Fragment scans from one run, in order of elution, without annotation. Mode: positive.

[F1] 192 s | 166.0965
124.0867,31
166.0976,100

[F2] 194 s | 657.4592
97.0648,14
99.0579,13
113.1025,12
157.0875,15
169.0824,11
173.0765,13
175.1249,14
189.1183,18
191.1091,19
201.1452,13
213.1111,30
227.1270,71
228.1333,16
231.1321,12
233.1772,17
241.1367,12
251.1665,13
270.2299,11
277.1799,11
311.2393,17
313.2707,11
365.7715,12
383.2054,87
384.2102,19
401.2172,100
402.2108,11
403.2118,11
416.2845,11
439.3585,11
452.3439,12
469.3513,27
483.3671,45
529.2319,12
639.4683,40
640.4486,20
655.4709,12

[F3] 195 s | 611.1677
167.0559,5
175.1360,4
223.0628,50
225.0419,25
241.0747,8
266.9987,18
268.9785,13
281.0531,11
282.0550,7
283.0215,4
283.0398,4
285.0080,35
286.0113,10
287.0047,6
297.0831,6
299.0608,38
300.0573,14
341.0143,5
355.0695,80
356.0715,31
357.0636,5
359.0273,15
360.0260,5
361.0294,5
371.0998,100
372.1021,25
373.0974,19
374.0755,8
393.2021,4
425.3391,15
426.3419,4
429.0859,12
445.1147,20
446.1201,5
447.1219,6
448.1197,5

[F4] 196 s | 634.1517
104.0425,8
117.0922,22
124.0898,6
125.1352,7
126.0819,6
142.0610,6
177.1664,9
189.1036,7
217.1924,10
223.0555,8
226.0468,8
226.0786,6
238.1537,6
277.1309,8
287.0116,9
302.0678,9
317.0953,8
323.2299,7
324.9971,7
327.2239,6
343.2324,9
357.0837,13
359.0590,9
371.1034,6
374.0992,18
375.1070,7
376.0905,7
396.3412,7
407.3665,6
425.3630,14
447.3713,10
448.1124,7
472.4054,7
596.1657,7
596.4534,7
634.1493,100

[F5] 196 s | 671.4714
115.0770,12
117.0923,20
125.0983,9
153.0945,5
157.1223,5
171.1012,19
175.1317,14
189.1106,28
191.1299,6
227.1274,100
228.1318,27
229.1357,7
233.1724,9
241.1449,6
291.2226,9
309.2304,8
339.1460,5
365.1811,5
391.2790,6
397.2236,84
398.2186,22
399.2428,9
413.2125,8
415.2338,90
416.2477,12
417.2381,12
427.3549,8
483.3692,64
484.3711,22
485.3947,7
574.3520,5
602.4305,6
653.4672,39
654.4604,22
655.4622,8
668.6035,7

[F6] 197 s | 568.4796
81.0286,6
85.1041,9
99.0434,8
133.0836,6
139.1519,7
181.1283,9
195.0101,6
197.0790,5
221.1308,10
222.1467,7
225.0845,6
227.1257,6
227.1932,5
247.1585,6
251.1990,6
269.2895,6
299.3071,10
300.2963,6
300.3171,6
309.1996,7
327.1997,10
338.1379,6
357.3386,9
427.3021,7
467.3558,5
497.3978,5
507.4255,17
515.4108,5
534.2756,5
551.4493,60
552.4587,20
553.4482,5
565.5749,12
566.4061,7
566.4536,8
568.4792,100

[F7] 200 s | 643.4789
117.0892,59
133.0878,34
139.0780,43
171.0998,30
173.1221,39
175.1321,27
183.1004,30
189.1093,63
207.1319,32
227.1396,43
228.1328,27
245.1368,61
277.1746,40
281.1779,40
291.1707,26
295.1903,30
309.2830,29
327.1741,30
356.0806,30
361.2519,29
369.2283,83
387.2350,100
388.2405,98
391.3284,35
441.4128,26
455.3707,95
456.3771,41
483.3633,71
484.3770,61
543.3372,30
607.4516,27
625.4631,61
626.4593,43
626.5078,26
627.4681,43
628.4958,39

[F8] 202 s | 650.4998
91.0577,9
106.0498,7
117.0866,18
125.0711,8
151.1065,8
155.1034,8
177.1626,6
183.1006,7
195.1050,8
196.0493,6
213.1186,9
233.1731,15
239.1406,7
243.9987,7
248.1520,7
253.0726,9
267.1237,9
273.2025,8
291.2138,12
292.2298,8
305.1660,6
323.1808,6
337.2822,7
339.2918,9
349.2751,9
363.2758,8
375.2345,10
408.3081,6
462.3494,18
486.4395,8
489.3475,8
509.3706,11
621.2983,8
647.4517,8
648.4402,8
650.5000,100

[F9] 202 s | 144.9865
104.0442,50
121.9668,100
122.0565,4
123.9569,12
131.9620,10
144.9837,93

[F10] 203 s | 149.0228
148.1004,12
149.0235,100
149.0884,7
149.2182,3

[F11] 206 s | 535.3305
95.0466,15
117.0889,18
124.0496,14
183.1883,9
225.1113,11
233.0340,18
237.1903,13
251.0484,34
252.0508,21
278.0258,15
280.1950,21
282.2781,56
288.2036,14
307.1063,49
311.2264,3
348.8599,4
350.2635,3
363.1690,100
364.1770,64
365.1639,10
375.2192,11
377.1427,9
409.3302,18
414.3533,15
419.2402,21
419.3599,23
420.2310,44
473.2931,12
475.2958,88
476.2977,11
477.2998,9
477.3479,4
497.2788,56
514.2420,13
533.3716,45

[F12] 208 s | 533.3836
100.1121,9
109.0607,8
125.0973,8
126.1036,14
139.1154,9
227.1955,8
233.1220,9
235.1368,7
251.0480,25
258.1841,6
275.1533,9
277.1716,9
283.0354,4
363.1700,35
367.1837,4
377.2480,6
397.2963,3
401.3117,8
407.3089,13
409.3110,7
419.2281,3
420.2484,12
448.9881,7
475.2994,37
475.3478,7
476.3062,9
489.7927,8
512.4185,8
531.3470,13
531.3854,16
531.4304,6
533.3834,100

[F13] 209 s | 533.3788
139.0743,15
170.0985,10
179.1042,10
181.0851,10
251.0521,7
279.1735,11
283.1765,8
310.1627,9
326.9625,6
337.0032,3
342.1014,11
364.1749,5
448.9745,7
473.3359,11
475.2857,9
475.3123,9
476.3167,12
477.3592,11
480.6662,8
497.3715,3
531.2446,8
531.3902,10
533.3784,100

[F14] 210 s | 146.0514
87.0200,43
104.0458,90
105.9557,21
121.9650,100
123.9639,32
131.9631,26

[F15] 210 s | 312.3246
165.1618,7
181.0752,6
197.1120,8
229.0856,6
254.1833,7
310.1660,3
310.2478,6
312.3236,100

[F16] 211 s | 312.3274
88.0771,10
213.2097,6
228.0924,11
230.1360,10
252.2422,9
253.1091,4
254.1432,8
293.2885,11
297.1435,6
310.0463,3
312.3253,100

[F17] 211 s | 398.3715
93.0619,6
95.0865,5
96.0891,8
97.0996,5
107.0883,10
109.0965,10
110.1025,9
111.1158,13
114.0903,9
121.1057,7
122.1100,7
123.1156,11
125.0696,6
128.1088,8
135.1183,5
161.1349,9
179.0664,5
185.1726,6
198.1804,5
227.2397,6
235.2426,7
256.2864,4
282.7720,4
296.2913,5
297.3018,4
304.3019,5
321.3161,5
322.3076,7
338.3421,100
339.3447,12
339.6774,2
340.3564,10
379.3034,5
396.3246,8
396.3622,12

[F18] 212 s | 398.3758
81.0694,4
100.0743,5
109.0984,4
111.0780,6
111.1238,8
135.1099,3
137.1304,3
142.1214,3
147.1158,7
149.1369,2
161.0959,6
161.1291,14
163.1459,4
199.1920,4
201.1620,3
221.2190,4
243.2147,2
295.0693,3
296.2918,10
301.2893,4
302.2858,3
315.3023,2
321.3062,11
322.3243,6
338.3404,100
339.3467,12
341.3288,4
356.3482,2
375.0332,2
379.3026,4
381.2170,3

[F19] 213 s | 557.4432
97.0665,12
103.0509,21
161.1165,7
162.1120,9
175.1336,11
209.1169,16
233.1799,14
245.1386,5
255.1234,12
299.0667,12
321.2259,15
360.3199,10
363.2816,12
411.3665,9
412.3672,8
415.3116,9
437.3488,11
449.3693,7
455.3769,17
465.0285,4
468.1767,10
517.3622,10
525.2224,8
539.4187,7
554.5110,7
555.2062,10
555.3655,9
555.4103,11
555.4568,16
557.4404,100

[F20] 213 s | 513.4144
141.1610,15
195.1048,18
233.1077,10
245.2195,16
249.2267,15
294.9347,12
343.3020,10
388.2052,11
456.3677,8
510.4118,11
511.4070,10
513.4105,100

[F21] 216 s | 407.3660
80.9471,20
121.1024,15
156.9946,23
161.1274,23
163.1479,30
169.1067,24
174.1380,23
179.0527,18
187.1512,14
189.1611,45
203.1825,24
215.1846,23
218.1958,13
235.1240,18
257.2260,19
258.2826,17
283.2490,6
291.0678,12
323.2795,19
325.2979,14
405.2266,17
407.3653,100

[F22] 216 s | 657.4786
115.0742,20
125.0669,14
135.0675,15
173.0982,13
175.1316,24
177.0879,12
187.1551,16
195.1039,12
211.0910,10
219.1337,10
233.0807,18
233.1801,14
239.0485,11
267.2755,9
272.0772,16
273.0393,18
291.2165,12
295.1017,10
331.2074,12
339.2964,10
383.2361,13
395.3652,12
397.2470,17
400.2151,10
401.2249,9
405.2331,9
408.2894,12
411.3576,18
412.3719,13
427.2444,15
430.3875,10
454.3231,10
481.3792,10
599.4564,12
640.4461,10
657.4703,100

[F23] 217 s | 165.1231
124.0869,100
148.0862,18

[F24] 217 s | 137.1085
96.0447,19
120.0452,17
137.1069,100

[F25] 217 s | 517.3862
168.0424,11
175.0094,6
233.1134,19
263.1430,10
307.1073,9
361.0334,9
397.3676,8
482.3526,5
497.4139,9
503.2823,4
517.3869,100

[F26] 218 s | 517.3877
103.0528,15
123.0427,21
157.0870,15
189.0912,22
233.1140,52
234.1168,27
235.0961,20
271.0913,24
299.0731,9
299.1077,29
307.1030,15
366.1839,14
371.1470,9
415.3700,21
419.2149,16
420.2278,11
421.2231,12
482.3521,15
513.5469,7
514.4385,16
515.3798,26
517.3845,100

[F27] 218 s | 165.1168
122.0727,20
124.0855,100
140.0256,11
148.0836,39

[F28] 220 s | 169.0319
123.0907,85
151.0081,69
152.0040,64
167.0696,100
169.0337,85

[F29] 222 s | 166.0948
124.0857,14
125.0820,6
126.0678,2
166.0955,100

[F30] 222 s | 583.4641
118.0814,35
126.0703,24
171.0973,17
171.1099,20
173.1342,21
185.1272,29
187.0870,22
189.1645,18
211.0967,37
213.1200,25
240.9667,15
244.8418,17
255.2146,15
255.2235,22
256.2302,18
295.1982,31
312.2331,15
313.2998,27
322.0435,21
325.3137,14
341.3209,25
395.3773,100
396.3617,37
397.3391,21
405.2903,24
411.3707,30
414.3805,25
417.0622,20
437.3773,26
490.2956,20
505.4163,19
542.9265,18
566.4682,33
567.4310,31
581.4461,23
583.4724,34

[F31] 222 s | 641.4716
105.0719,32
167.1094,19
168.0717,35
169.1242,8
211.0878,100
217.1214,18
226.8886,30
245.1295,17
291.1442,8
327.1253,26
331.2061,26
347.1400,22
404.9019,25
411.3541,11
412.3281,10
423.3890,11
425.2972,17
427.4153,20
433.1902,13
443.3384,14
451.3846,12
463.3252,17
465.0986,14
487.3114,18
519.3183,17
581.1715,9
583.4845,12
621.4762,11
622.4106,25
624.4935,24
638.4188,15
638.4579,20
639.4649,25

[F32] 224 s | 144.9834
103.0494,6
103.9571,15
104.0449,62
121.9346,4
121.9658,100
122.9676,17
131.9544,5
133.9565,6
144.9802,92

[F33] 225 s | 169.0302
124.0982,26
150.0576,33
152.0046,23
152.9946,6
169.0339,100

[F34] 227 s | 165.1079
124.0868,100
165.1063,61

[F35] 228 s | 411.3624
157.0947,11
173.1022,16
199.1434,5
227.1753,13
252.1776,13
265.2041,13
267.2726,12
353.1617,9
411.3581,100

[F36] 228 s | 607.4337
115.0750,18
177.0166,12
197.0871,22
198.9360,8
199.1825,8
199.2381,15
267.2641,16
295.1604,12
323.3313,12
353.3306,21
368.2615,10
389.2592,12
413.3743,15
427.3685,14
433.3457,6
440.2311,11
451.3559,11
488.1474,28
551.5874,12
564.9684,17
569.4581,13
575.4337,6
587.4407,12
591.3074,9
604.4510,15
607.4321,100

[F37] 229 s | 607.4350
153.0952,12
193.1163,10
199.0911,7
205.1645,9
222.1092,8
273.1729,10
291.2244,7
391.6665,3
395.3741,9
433.7061,2
437.0188,12
443.3177,5
452.3524,6
490.5143,2
530.4179,9
555.4707,6
588.0817,12
605.4396,10
607.4331,100

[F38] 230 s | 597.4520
155.0675,6
195.1327,7
211.1476,6
243.1741,8
246.9713,6
263.1576,6
274.1458,8
275.2721,8
283.2037,7
293.1668,3
295.1812,10
296.2376,4
305.0358,8
315.1634,6
349.2687,3
395.3623,6
410.1429,2
411.1373,2
411.3611,100
411.7251,3
412.2132,2
412.3642,36
412.4762,9
413.1865,2
413.3703,12
413.4636,3
415.8242,4
417.2481,6
465.3920,4
505.2693,3
510.2747,3
578.4539,10
595.2761,5

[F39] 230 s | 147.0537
87.0199,40
103.0510,17
104.0451,100
105.0440,26
123.9638,88
130.0248,24
147.0531,33

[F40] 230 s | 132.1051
86.0954,74
121.9675,100

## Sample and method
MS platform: maXis
Study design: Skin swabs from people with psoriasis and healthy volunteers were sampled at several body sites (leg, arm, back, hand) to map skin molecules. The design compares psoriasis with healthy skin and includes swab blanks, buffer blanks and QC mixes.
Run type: blank
Project: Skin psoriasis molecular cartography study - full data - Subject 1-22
